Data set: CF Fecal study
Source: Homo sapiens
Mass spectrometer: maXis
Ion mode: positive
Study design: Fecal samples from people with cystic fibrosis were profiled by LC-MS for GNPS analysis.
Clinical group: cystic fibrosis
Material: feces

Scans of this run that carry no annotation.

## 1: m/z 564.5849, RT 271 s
(102.0669,41)
(124.0797,22)
(133.0860,100)
(144.0763,25)
(146.0932,30)
(155.0995,27)
(166.0900,22)
(168.1064,28)
(175.0956,9)
(177.1118,92)
(188.1028,30)
(199.1248,39)
(210.1157,18)
(221.1387,59)
(232.1300,11)
(243.1512,34)
(254.1422,14)
(265.1642,27)
(274.1761,12)
(276.1556,15)
(287.1781,10)
(309.1873,12)

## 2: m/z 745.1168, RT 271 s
(102.0694,25)
(117.0907,12)
(124.0804,33)
(133.0856,100)
(144.0769,30)
(146.0934,15)
(155.1000,20)
(166.0896,18)
(169.1333,13)
(175.0947,15)
(177.1125,63)
(178.1143,16)
(188.0998,13)
(197.1274,18)
(221.1391,27)
(222.1396,12)
(227.1013,13)
(243.1503,14)
(265.1634,20)
(309.1874,13)
(743.1347,14)
(745.1105,14)

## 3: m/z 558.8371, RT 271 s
(102.0676,26)
(124.0802,31)
(133.0861,100)
(144.0765,8)
(146.0931,21)
(155.0987,32)
(166.0892,7)
(168.1069,15)
(175.0974,6)
(177.1118,78)
(178.1146,6)
(188.1031,9)
(190.1194,9)
(199.1252,38)
(210.1162,6)
(221.1383,45)
(222.1426,7)
(243.1510,24)
(265.1656,25)
(309.1894,14)
(353.2151,7)
(371.2303,7)

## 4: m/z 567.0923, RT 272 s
(102.0671,39)
(117.0900,8)
(124.0811,28)
(133.0861,100)
(146.0934,29)
(155.0999,30)
(166.0891,13)
(168.1063,19)
(175.0958,11)
(177.1127,76)
(188.1030,9)
(190.1201,12)
(199.1259,38)
(210.1171,9)
(219.1244,7)
(221.1388,51)
(232.1276,8)
(243.1509,25)
(254.1406,8)
(265.1652,21)
(309.1908,10)
(353.2141,10)

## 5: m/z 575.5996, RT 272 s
(102.0671,33)
(124.0797,27)
(133.0862,92)
(146.0941,26)
(155.0987,33)
(166.0894,12)
(168.1073,22)
(175.0967,10)
(177.1123,100)
(188.1038,8)
(190.1201,13)
(199.1254,55)
(210.1156,10)
(221.1385,61)
(232.1301,8)
(243.1510,21)
(254.1427,14)
(265.1649,21)
(276.1557,7)
(309.1914,11)
(353.2119,9)
(415.2521,8)

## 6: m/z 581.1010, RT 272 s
(102.0672,17)
(117.0911,10)
(124.0807,32)
(133.0861,92)
(134.0893,8)
(144.0770,9)
(146.0938,32)
(155.0994,35)
(166.0904,11)
(168.1058,19)
(175.0981,11)
(177.1120,100)
(178.1169,14)
(188.1030,9)
(190.1203,9)
(199.1245,38)
(221.1381,71)
(243.1510,26)
(254.1406,8)
(265.1643,33)
(309.1889,13)
(353.2185,9)

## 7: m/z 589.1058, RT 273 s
(102.0672,33)
(124.0810,22)
(131.0715,8)
(133.0858,100)
(144.0761,11)
(146.0934,31)
(155.0984,32)
(166.0902,10)
(168.1059,19)
(175.0973,12)
(177.1119,81)
(178.1140,7)
(188.1034,11)
(190.1204,8)
(199.1256,36)
(219.1198,7)
(221.1382,49)
(243.1506,16)
(254.1404,7)
(265.1643,28)
(287.1762,8)
(309.1903,13)

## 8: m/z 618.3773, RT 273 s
(102.0667,27)
(117.0907,11)
(124.0802,21)
(133.0858,100)
(144.0761,28)
(146.0940,19)
(155.0995,16)
(166.0895,13)
(168.1053,14)
(177.1121,90)
(178.1159,12)
(188.1026,23)
(199.1249,24)
(210.1162,18)
(221.1384,52)
(232.1294,14)
(243.1509,36)
(254.1429,11)
(265.1638,28)
(309.1899,15)
(353.2142,9)
(618.3729,11)

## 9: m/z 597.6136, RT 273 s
(102.0675,27)
(117.0907,10)
(124.0803,33)
(131.0691,7)
(133.0860,93)
(144.0770,9)
(146.0935,27)
(155.0981,29)
(166.0900,12)
(168.1060,17)
(175.0961,10)
(177.1122,100)
(178.1148,10)
(188.1006,9)
(190.1198,9)
(199.1255,39)
(210.1160,8)
(221.1380,58)
(243.1513,42)
(265.1647,31)
(266.1680,7)
(309.1895,19)

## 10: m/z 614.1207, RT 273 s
(102.0675,37)
(124.0802,33)
(133.0861,95)
(134.0886,10)
(144.0750,9)
(146.0937,25)
(155.0989,24)
(166.0894,11)
(168.1064,13)
(175.0970,14)
(177.1122,100)
(178.1157,10)
(188.1030,9)
(190.1198,8)
(199.1250,53)
(221.1388,63)
(232.1297,8)
(243.1510,30)
(265.1658,34)
(287.1714,10)
(309.1905,14)
(353.2161,11)

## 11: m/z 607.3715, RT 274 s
(102.0671,24)
(124.0805,34)
(133.0862,100)
(134.0885,9)
(144.0775,9)
(146.0938,28)
(155.0989,27)
(166.0901,14)
(168.1069,23)
(177.1123,93)
(178.1144,10)
(180.1012,14)
(188.1036,15)
(190.1217,10)
(199.1241,46)
(210.1151,12)
(221.1381,51)
(243.1513,33)
(265.1650,35)
(287.1740,9)
(303.1718,12)
(309.1907,12)

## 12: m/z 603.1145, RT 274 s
(102.0670,28)
(117.0915,7)
(124.0804,29)
(133.0857,100)
(144.0768,9)
(146.0929,24)
(155.0995,34)
(168.1067,20)
(175.0970,11)
(177.1125,94)
(178.1160,14)
(188.1023,10)
(190.1184,10)
(199.1252,46)
(212.1341,9)
(219.1217,7)
(221.1384,67)
(243.1508,30)
(265.1645,25)
(287.1754,9)
(309.1891,13)
(353.2165,11)
